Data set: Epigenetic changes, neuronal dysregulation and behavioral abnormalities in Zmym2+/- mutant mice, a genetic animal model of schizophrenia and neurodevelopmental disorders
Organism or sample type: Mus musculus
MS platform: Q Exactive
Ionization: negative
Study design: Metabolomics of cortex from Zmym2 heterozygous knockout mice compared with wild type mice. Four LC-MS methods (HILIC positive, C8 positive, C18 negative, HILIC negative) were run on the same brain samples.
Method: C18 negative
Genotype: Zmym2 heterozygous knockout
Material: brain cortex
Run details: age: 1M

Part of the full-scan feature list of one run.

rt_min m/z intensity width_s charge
0.89 248.957 5.4e5 4 -
0.89 519.837 5.1e5 5 -
0.89 286.971 5.0e5 3 -
0.89 515.832 4.7e5 7 -
0.89 296.894 4.7e5 5 -
0.89 206.960 4.4e5 6 -
0.89 477.961 4.3e5 4 -
0.89 196.981 4.0e5 2 -
0.89 426.908 3.9e5 6 -
0.89 238.987 2.7e5 3 -
0.90 231.999 4.0e5 1 -
0.90 198.972 7.4e5 5 -
0.90 174.947 3.6e5 3 -
0.90 511.022 3.6e5 6 -
0.90 506.967 2.6e5 3 -
0.91 371.070 1.2e6 2 -
0.91 240.966 9.2e5 7 -
0.91 391.976 9.0e5 3 -
0.91 197.979 7.6e5 3 -
0.91 126.987 7.2e5 3 -
0.91 366.020 3.7e5 2 -
0.91 252.973 3.4e5 1 -
0.91 428.058 2.9e5 3 -
0.91 150.970 2.6e6 6 -
0.91 198.917 2.4e6 6 -
0.91 446.947 1.5e6 7 -
0.91 532.840 7.9e5 6 -
0.91 646.955 5.0e5 6 -
0.91 456.052 4.4e5 2 -
0.91 174.027 4.0e5 5 -
0.91 596.916 3.6e5 2 -
0.91 603.894 3.3e5 6 -
0.91 270.977 2.9e5 3 -
0.92 560.139 1.2e6 6 1
0.92 672.911 9.0e5 5 -
0.92 500.868 5.7e5 3 -
0.92 605.863 4.8e5 6 -
0.92 232.902 4.3e5 4 -
0.92 222.991 3.3e5 6 -
0.92 186.964 2.9e5 2 -
0.92 381.811 2.9e5 1 -
0.92 492.931 2.8e5 3 -
0.92 166.965 1.1e6 6 -
0.92 166.975 8.9e5 7 -
0.92 435.829 5.3e5 5 -
0.92 451.002 5.3e5 6 -
0.92 736.986 4.4e5 2 -
0.92 706.812 3.7e5 1 -
0.92 414.858 3.5e5 4 -
0.92 447.817 1.5e6 5 -
0.92 336.015 1.0e6 6 -
0.92 617.029 6.8e5 2 -
0.92 711.786 6.5e5 5 -
0.92 703.840 5.0e5 3 -
0.92 259.040 4.7e5 6 -
0.92 786.854 4.5e5 5 -
0.92 770.888 3.9e5 3 -
0.92 737.741 3.9e5 2 -
0.92 275.017 3.6e5 5 -
0.92 680.855 2.9e5 2 -
0.93 387.010 1.8e6 6 -
0.93 443.811 1.8e6 7 -
0.93 226.012 1.1e6 7 -
0.93 624.800 9.6e5 5 -
0.93 178.940 9.2e5 6 -
0.93 330.870 8.1e5 5 -
0.93 536.068 7.3e5 5 -
0.93 688.876 6.6e5 3 -
0.93 590.900 6.5e5 5 -
0.93 801.817 6.2e5 6 -
0.93 247.857 5.5e5 7 -
0.93 183.886 5.4e5 13 -
0.93 586.852 5.3e5 2 -
0.93 560.896 5.0e5 2 -
0.93 271.057 3.7e5 2 -
0.93 537.861 3.3e5 5 -
0.93 505.072 3.1e5 1 -
0.93 294.029 3.1e5 5 -
0.93 329.004 2.8e5 2 -
0.93 460.033 2.6e5 1 -
0.93 445.016 1.9e6 6 1
0.93 526.822 1.8e6 5 -
0.93 541.787 1.4e6 6 -
0.93 639.764 1.4e6 2 -
0.93 608.835 6.9e5 5 -
0.93 328.931 5.9e5 3 -
0.93 608.999 5.7e5 5 -
0.93 530.067 5.3e5 2 -
0.93 312.860 4.8e5 5 -
0.93 106.981 4.5e5 7 -
0.93 265.997 3.9e5 2 -
0.93 289.041 3.4e5 1 -
0.93 646.782 3.4e5 3 -
0.93 282.953 3.1e5 5 -
0.93 408.955 3.0e5 5 -
0.93 756.843 2.9e5 2 -
0.93 706.976 2.6e5 1 -
0.93 192.990 2.5e5 3 -
0.94 428.845 1.7e6 4 -
0.94 296.978 5.9e5 6 -
